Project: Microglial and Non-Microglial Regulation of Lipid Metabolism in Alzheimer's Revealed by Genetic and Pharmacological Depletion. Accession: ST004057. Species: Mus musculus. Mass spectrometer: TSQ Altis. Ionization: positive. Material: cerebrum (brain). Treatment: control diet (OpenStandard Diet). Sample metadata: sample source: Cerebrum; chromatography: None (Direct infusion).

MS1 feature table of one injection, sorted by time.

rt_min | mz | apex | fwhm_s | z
0.06 | 635.7 | 1.5e5 | 6 | -
0.06 | 796.7 | 9.6e4 | 7 | -
0.07 | 630.5 | 2.1e5 | 4 | -
0.07 | 520.8 | 1.6e5 | 4 | -
0.07 | 531.3 | 1.2e5 | 6 | -
0.07 | 603.2 | 1.2e5 | 4 | -
0.07 | 663.9 | 1.1e5 | 4 | -
0.07 | 609.6 | 1.1e5 | 5 | -
0.09 | 581.0 | 1.8e5 | 7 | -
0.09 | 563.7 | 1.5e5 | 5 | -
0.09 | 809.2 | 1.5e5 | 6 | -
0.09 | 514.6 | 1.4e5 | 3 | -
0.09 | 621.8 | 1.4e5 | 4 | -
0.09 | 639.4 | 1.3e5 | 6 | -
0.09 | 622.7 | 1.1e5 | 4 | -
0.09 | 549.4 | 1.1e5 | 6 | -
0.10 | 618.0 | 1.4e5 | 4 | -
0.10 | 524.6 | 1.2e5 | 4 | -
0.10 | 669.6 | 1.2e5 | 5 | -
0.10 | 570.1 | 1.1e5 | 4 | -
0.10 | 689.2 | 1.0e5 | 4 | -
0.10 | 673.1 | 9.6e4 | 7 | -
0.10 | 759.2 | 8.2e4 | 5 | -
0.10 | 658.8 | 6.4e4 | 5 | -
0.11 | 513.9 | 2.0e5 | 4 | -
0.11 | 494.9 | 1.4e5 | 7 | -
0.11 | 564.7 | 1.3e5 | 4 | -
0.11 | 709.3 | 1.1e5 | 4 | -
0.12 | 716.3 | 5.0e4 | 5 | -
0.15 | 830.5 | 6.3e4 | 4 | -
